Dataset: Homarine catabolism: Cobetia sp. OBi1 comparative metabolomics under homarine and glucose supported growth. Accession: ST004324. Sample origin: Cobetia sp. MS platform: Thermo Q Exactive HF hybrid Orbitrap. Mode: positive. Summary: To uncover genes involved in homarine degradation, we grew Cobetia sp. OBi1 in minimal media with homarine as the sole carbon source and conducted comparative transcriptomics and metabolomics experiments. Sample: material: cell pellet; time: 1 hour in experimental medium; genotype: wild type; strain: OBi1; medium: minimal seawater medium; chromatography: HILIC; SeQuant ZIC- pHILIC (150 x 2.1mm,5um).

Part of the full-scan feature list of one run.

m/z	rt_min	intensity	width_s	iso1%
69.034	11.54	1.8e5	12	-
298.053	11.55	6.5e5	18	-
502.217	11.55	5.4e5	12	-
372.191	11.55	4.7e5	13	-
377.146	11.57	1.6e6	15	-
376.143	11.57	2.2e5	13	-
393.120	11.57	1.6e5	14	-
219.098	11.58	5.7e5	22	10
192.024	11.61	1.6e5	20	-
320.035	11.61	1.5e5	12	13
245.113	11.63	4.2e5	14	13
111.069	11.63	2.0e5	17	-
166.136	11.63	1.7e5	47	-
367.135	11.63	1.3e5	9	16
241.080	11.63	1.2e5	11	-
147.100	11.65	4.3e5	50	-
163.133	11.65	1.3e5	237	-
164.126	11.65	1.2e5	43	-
143.082	11.66	4.7e6	5	6
220.082	11.66	8.8e5	10	9
242.064	11.66	5.3e5	10	9
202.071	11.66	3.1e5	9	10
265.140	11.66	1.2e5	10	-
184.061	11.66	1.1e5	10	-
162.076	11.69	2.2e5	11	8
134.045	11.73	3.7e6	11	4
74.024	11.73	1.4e5	12	-
88.040	11.74	3.5e5	12	-
247.093	11.74	2.0e5	10	11
269.075	11.74	1.3e5	10	13
165.133	11.76	1.7e6	49	-
113.071	11.76	4.6e5	15	6
176.103	11.78	5.9e6	12	7
148.106	11.78	5.6e6	47	11
159.076	11.78	3.7e6	14	7
198.085	11.78	1.2e6	12	6
178.009	11.78	2.9e5	13	5
214.059	11.78	1.3e5	12	7
70.066	11.79	1.6e5	32	-
130.159	11.79	1.3e5	159	-
116.071	11.79	1.2e5	14	-
111.069	11.86	1.5e5	24	-
204.087	11.86	1.1e5	12	-
270.101	11.87	6.6e5	13	10
292.083	11.87	2.0e5	13	9
335.064	11.87	1.7e5	15	13
241.031	11.87	1.4e5	12	-
98.985	11.97	2.7e5	14	-
276.119	11.99	9.2e5	12	11
173.021	11.99	3.1e5	15	4
298.101	11.99	1.7e5	12	11
195.003	11.99	1.6e5	15	-
205.082	11.99	1.4e5	12	7
140.011	11.99	1.3e5	16	-
272.980	11.99	1.1e5	14	-
399.145	12.04	2.7e5	15	18
247.129	12.06	4.1e5	10	10
275.135	12.06	3.4e5	10	-
145.061	12.09	9.3e4	12	-
143.081	12.11	2.3e7	4	7
141.074	12.11	2.0e5	4	9
161.092	12.11	1.8e5	5	-
144.079	12.11	1.4e5	5	-
291.069	12.11	1.2e5	4	-
181.011	12.11	9.7e4	7	-
318.060	12.13	2.2e5	13	11
173.031	12.18	3.0e5	11	-
325.043	12.18	2.7e5	12	9
118.065	12.20	6.4e5	225	-
143.082	12.21	1.5e7	3	6
159.076	12.21	1.3e6	4	6
141.074	12.21	1.3e5	3	-
112.062	12.21	9.8e4	19	-
233.113	12.23	4.6e5	10	10
608.089	12.25	1.9e5	12	21
625.116	12.25	1.2e5	13	21
235.093	12.25	1.1e5	10	8
296.030	12.26	2.7e5	10	5
143.082	12.37	5.2e6	8	6
377.146	12.39	5.6e5	13	-
372.191	12.39	1.5e5	13	-
239.043	12.46	1.0e5	13	-
370.067	12.49	1.3e5	12	11
123.041	12.58	2.5e5	135	-
128.954	12.60	1.9e5	64	-
143.082	12.74	7.6e6	5	6
159.077	12.74	6.2e5	6	7
109.029	12.78	1.9e5	13	7
283.019	12.78	1.7e5	13	7
391.182	12.85	2.6e5	12	18
506.099	12.89	1.9e5	18	20
310.113	12.90	1.8e5	11	13
332.095	12.90	1.1e5	10	13
484.117	12.94	6.4e5	19	17
248.124	12.96	1.2e5	13	11
219.005	12.96	1.0e5	14	9
74.097	13.06	3.2e6	737	4
291.119	13.06	2.3e5	10	12
105.043	13.06	1.8e5	59	3
112.062	13.08	9.8e4	16	-
143.082	13.17	8.0e6	4	6
367.094	13.17	7.6e5	113	7
159.077	13.17	6.3e5	4	-
584.089	13.17	2.5e5	11	16
141.074	13.17	9.6e4	6	-
291.130	13.17	9.0e4	12	11
246.181	13.18	4.6e5	24	13
164.067	13.18	3.4e5	134	-
199.033	13.24	2.1e5	9	5
283.019	13.43	1.8e5	16	8
278.064	13.43	1.8e5	14	7
296.046	13.45	2.3e5	136	-
225.016	13.45	1.5e5	13	8
127.039	13.45	1.2e5	14	7
277.103	13.47	4.9e6	11	11
143.082	13.47	3.4e6	4	6
159.077	13.47	2.6e5	4	-
299.085	13.48	7.6e5	12	10
321.067	13.48	1.2e5	12	11
119.082	13.58	9.9e4	21	-
143.082	13.62	2.6e6	4	6
191.103	13.62	1.6e6	13	7
213.085	13.62	3.7e5	11	-
159.077	13.62	2.1e5	4	-
139.018	13.62	1.4e5	133	-
128.071	13.67	1.8e5	15	9
159.077	13.74	2.2e5	6	-
143.082	13.76	2.9e6	5	6
60.045	13.89	5.0e5	18	11
822.992	13.89	4.4e5	10	-
60.064	13.89	4.3e5	15	3
143.082	13.91	1.1e7	4	6
133.028	13.91	9.7e6	13	0
248.022	13.91	8.0e6	13	0
363.016	13.91	2.6e6	11	-
593.004	13.91	2.3e6	11	7
478.010	13.91	1.9e6	11	5
707.998	13.91	1.6e6	11	10
230.995	13.91	9.7e5	11	-
159.077	13.91	4.5e5	4	-
365.011	13.91	3.1e5	12	2
148.060	13.91	2.6e5	4	-
252.977	13.91	1.8e5	19	-
824.988	13.91	1.5e5	11	15
249.020	13.91	1.4e5	13	-
575.977	13.91	1.4e5	10	8
141.074	13.91	1.2e5	6	-
460.983	13.91	1.2e5	9	-
60.058	13.91	1.1e5	11	-
345.989	13.91	9.5e4	12	-
232.991	13.91	9.0e4	11	-
244.024	13.91	8.9e4	23	-
364.013	13.92	9.1e4	11	-
137.983	14.01	1.8e5	21	-
248.077	14.24	4.6e5	10	10
142.939	14.35	1.7e5	33	-
143.082	14.40	1.5e6	5	6
148.061	14.40	2.1e5	27	5
159.077	14.40	1.1e5	5	-
143.082	14.63	1.5e6	4	6
159.077	14.63	1.2e5	4	-
104.071	14.81	4.3e5	464	-
306.076	14.81	2.6e5	11	10
328.058	14.81	9.9e4	12	10
142.098	14.89	9.3e4	249	-
143.082	15.32	1.9e6	5	6
159.077	15.32	2.0e5	5	-
232.166	15.43	5.0e5	22	11
598.069	15.47	1.3e5	12	18
143.082	15.51	3.8e6	4	6
159.077	15.51	3.8e5	4	-
148.061	15.51	2.5e5	4	-
130.050	15.51	1.4e5	13	-
118.066	15.53	6.6e5	88	-
112.062	15.53	1.4e5	17	-
204.135	15.72	1.1e6	21	9
226.116	15.72	2.1e5	21	10
186.124	15.72	9.2e4	21	-
367.095	15.79	7.2e5	274	-
143.082	15.83	6.9e5	6	-
265.112	15.88	1.0e5	68	15
143.082	15.97	6.2e5	5	7
133.097	16.05	1.5e5	26	-
116.071	16.05	1.2e5	27	-
269.125	16.06	1.2e5	71	9
143.082	16.10	8.3e5	4	6
143.082	16.24	1.5e6	4	6
159.077	16.24	1.3e5	4	-
143.082	16.58	1.1e6	4	6
159.077	16.58	9.6e4	4	-
247.185	16.86	5.3e5	24	7
229.155	16.86	1.6e5	24	-
246.182	16.91	4.7e6	24	-
143.082	17.12	3.2e6	4	6
159.077	17.12	2.9e5	4	-
148.061	17.12	2.3e5	4	-
143.082	17.25	9.4e5	4	-
143.082	17.37	4.9e5	4	6
118.066	17.48	6.4e5	71	-
112.062	17.48	1.6e5	15	-
